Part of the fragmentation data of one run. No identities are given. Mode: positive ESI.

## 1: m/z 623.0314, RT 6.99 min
(125.992, 14);(289.946, 15);(331.955, 31);(351.960, 18);(393.971, 36);(413.976, 24);(415.973, 23);(455.989, 26);(475.994, 31);(477.989, 54);(540.007, 94);(558.019, 35);(623.031, 100)

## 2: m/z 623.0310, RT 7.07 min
(125.992, 11);(269.937, 12);(289.946, 12);(291.940, 10);(329.959, 10);(331.953, 25);(351.959, 19);(393.971, 34);(413.978, 23);(415.973, 23);(455.987, 30);(475.994, 27);(477.990, 39);(540.006, 76);(541.006, 11);(558.017, 27);(623.031, 100)

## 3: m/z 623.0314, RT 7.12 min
(289.942, 12);(331.953, 27);(351.960, 10);(393.969, 30);(413.978, 21);(415.973, 22);(455.987, 20);(475.994, 23);(477.989, 45);(540.005, 72);(558.018, 25);(623.032, 100)

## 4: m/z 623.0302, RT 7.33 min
(125.991, 11);(289.943, 17);(331.955, 26);(351.959, 13);(393.972, 33);(413.976, 21);(415.975, 17);(455.988, 24);(475.995, 29);(477.989, 35);(540.007, 77);(558.017, 34);(623.032, 100)

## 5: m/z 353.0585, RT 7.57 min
(279.058, 8);(307.054, 100);(308.057, 23);(309.052, 5);(335.048, 8);(353.059, 59)

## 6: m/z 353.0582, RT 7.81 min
(236.052, 4);(279.057, 10);(307.053, 100);(308.056, 16);(309.053, 5);(335.048, 9);(353.059, 58)

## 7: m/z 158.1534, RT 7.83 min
(102.091, 17);(158.154, 100)

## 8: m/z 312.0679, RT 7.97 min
(223.044, 6);(238.068, 7);(266.064, 100);(267.066, 21);(268.062, 5);(293.211, 6);(294.058, 7);(312.069, 80)

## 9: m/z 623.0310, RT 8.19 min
(125.992, 13);(269.937, 14);(289.942, 14);(290.929, 11);(312.069, 11);(331.953, 28);(351.960, 17);(393.971, 31);(413.978, 26);(415.976, 23);(455.986, 28);(475.995, 28);(477.989, 43);(540.006, 73);(558.017, 30);(623.031, 100)

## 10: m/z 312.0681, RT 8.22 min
(223.046, 4);(233.083, 5);(238.068, 8);(266.064, 100);(267.068, 14);(294.059, 5);(312.069, 61)

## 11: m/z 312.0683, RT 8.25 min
(205.089, 5);(238.069, 9);(266.064, 100);(267.067, 19);(294.058, 8);(312.068, 93)

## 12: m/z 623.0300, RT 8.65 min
(265.097, 12);(269.936, 10);(289.942, 12);(311.948, 9);(331.953, 25);(351.961, 18);(393.969, 35);(413.978, 23);(415.973, 23);(455.987, 22);(457.983, 9);(475.994, 26);(477.989, 37);(540.005, 65);(558.016, 28);(623.031, 100)

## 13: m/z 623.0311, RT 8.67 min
(125.990, 9);(289.945, 19);(291.938, 12);(331.954, 22);(351.959, 16);(393.971, 38);(413.978, 24);(415.971, 15);(455.988, 24);(475.993, 26);(477.990, 38);(540.007, 66);(558.017, 26);(623.033, 100)

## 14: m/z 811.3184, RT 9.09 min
(409.162, 100);(410.165, 21);(425.138, 58);(426.154, 11)

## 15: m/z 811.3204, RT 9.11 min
(409.162, 100);(410.165, 22);(425.142, 55);(426.145, 13)

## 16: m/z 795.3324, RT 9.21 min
(106.998, 5);(360.993, 7);(409.162, 100);(410.019, 10);(410.166, 22)

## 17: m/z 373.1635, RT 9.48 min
(119.049, 100);(120.053, 12);(209.128, 32);(218.129, 13);(275.176, 20);(292.202, 38);(293.188, 12);(302.186, 29)

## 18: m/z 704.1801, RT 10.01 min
(119.085, 6);(289.979, 100);(290.982, 14);(291.975, 13)

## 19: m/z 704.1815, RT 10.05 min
(119.085, 5);(289.979, 100);(290.982, 13);(291.975, 13)

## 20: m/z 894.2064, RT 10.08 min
(480.005, 100);(481.009, 24);(482.004, 13)

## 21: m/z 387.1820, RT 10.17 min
(83.049, 4);(91.054, 4);(95.049, 8);(105.070, 6);(113.059, 7);(119.049, 100);(120.052, 8);(131.070, 5);(175.015, 12);(267.122, 17);(331.130, 9)

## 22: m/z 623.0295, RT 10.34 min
(269.936, 15);(331.955, 22);(351.959, 17);(393.970, 36);(413.978, 18);(415.972, 18);(455.989, 23);(475.992, 31);(477.988, 32);(540.007, 68);(558.016, 24);(623.032, 100)

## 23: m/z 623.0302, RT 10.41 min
(289.944, 13);(331.953, 23);(351.960, 15);(393.971, 39);(413.977, 25);(415.969, 22);(455.989, 29);(475.993, 30);(477.990, 41);(540.006, 71);(558.017, 32);(623.031, 100)

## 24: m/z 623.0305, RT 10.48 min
(269.934, 17);(289.942, 22);(331.952, 24);(393.970, 42);(413.976, 19);(415.972, 21);(455.990, 28);(475.994, 26);(477.988, 58);(540.006, 100);(541.009, 14);(558.018, 25);(623.029, 98)

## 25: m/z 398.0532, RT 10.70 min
(199.024, 32);(211.996, 20);(213.002, 6);(214.011, 4);(227.020, 22);(245.983, 15);(261.006, 100);(262.009, 13);(263.003, 9)

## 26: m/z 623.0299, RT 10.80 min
(125.990, 13);(289.943, 18);(331.953, 31);(351.959, 19);(393.970, 49);(413.976, 28);(415.972, 22);(455.987, 24);(475.994, 35);(477.990, 42);(540.007, 100);(558.016, 38);(623.031, 99)

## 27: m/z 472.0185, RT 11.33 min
(139.021, 11);(167.016, 11);(168.024, 5);(169.031, 5);(181.032, 34);(182.037, 7);(215.019, 100);(216.022, 11);(217.015, 8);(256.999, 23);(258.006, 10);(472.018, 9)

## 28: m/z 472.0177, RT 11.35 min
(139.021, 10);(167.016, 11);(168.022, 7);(169.031, 5);(181.031, 27);(182.036, 9);(215.019, 100);(216.022, 9);(217.015, 5);(256.999, 17);(258.006, 9);(472.018, 7)

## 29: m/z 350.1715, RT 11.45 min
(81.069, 4);(123.116, 9);(124.111, 41);(125.114, 4);(136.052, 100);(138.048, 19);(162.068, 4);(256.153, 6);(335.278, 5);(350.172, 38)

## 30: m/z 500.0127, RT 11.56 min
(237.999, 4);(243.991, 7);(254.030, 11);(271.986, 38);(286.002, 32);(287.010, 100);(288.011, 13);(289.006, 9);(500.015, 21)

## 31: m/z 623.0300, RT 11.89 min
(125.990, 16);(269.937, 14);(289.942, 22);(331.953, 27);(351.959, 18);(393.971, 39);(413.977, 27);(415.972, 18);(455.987, 22);(475.992, 29);(477.989, 39);(540.006, 79);(558.017, 29);(623.032, 100)

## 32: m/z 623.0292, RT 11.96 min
(125.991, 17);(269.935, 13);(289.944, 19);(331.955, 26);(351.960, 16);(393.971, 36);(413.978, 29);(415.971, 22);(455.989, 30);(475.993, 30);(477.991, 40);(540.007, 75);(558.017, 23);(623.031, 100)

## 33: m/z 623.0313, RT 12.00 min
(125.991, 13);(269.937, 14);(289.945, 19);(331.952, 24);(351.960, 14);(393.970, 40);(413.977, 28);(415.974, 18);(455.985, 28);(475.994, 33);(477.991, 37);(540.006, 80);(558.017, 29);(623.031, 100)

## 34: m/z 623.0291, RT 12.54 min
(125.992, 20);(287.948, 13);(289.945, 18);(331.954, 32);(345.203, 31);(351.961, 21);(393.971, 43);(413.976, 24);(415.971, 20);(455.988, 31);(475.993, 26);(477.991, 45);(540.008, 76);(558.017, 32);(623.031, 100)

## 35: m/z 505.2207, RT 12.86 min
(105.070, 100);(106.073, 8);(119.049, 15);(353.305, 4)

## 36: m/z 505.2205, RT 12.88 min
(105.070, 100);(106.073, 6);(119.049, 13);(265.107, 4);(353.304, 4)

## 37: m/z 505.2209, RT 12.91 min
(105.070, 100);(106.073, 10);(119.050, 13);(265.106, 5)

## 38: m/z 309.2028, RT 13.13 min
(221.151, 2);(309.203, 100)

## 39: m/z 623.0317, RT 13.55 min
(115.087, 30);(125.991, 17);(289.945, 19);(331.954, 28);(393.973, 42);(413.975, 21);(455.987, 28);(475.994, 23);(477.991, 43);(540.005, 74);(558.017, 28);(623.031, 100)

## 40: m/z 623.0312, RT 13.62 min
(115.087, 31);(289.944, 19);(331.954, 27);(351.960, 18);(393.972, 36);(413.978, 24);(415.971, 17);(455.986, 25);(475.996, 23);(477.993, 33);(540.006, 72);(558.017, 26);(623.031, 100)

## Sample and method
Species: Burkholderia cenocepacia
MS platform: impact II
Medium: M9 minimal medium
Method: positive mode, impact II
Strain: J2315
Genotype: wild type
Extract: ethyl acetate
Project: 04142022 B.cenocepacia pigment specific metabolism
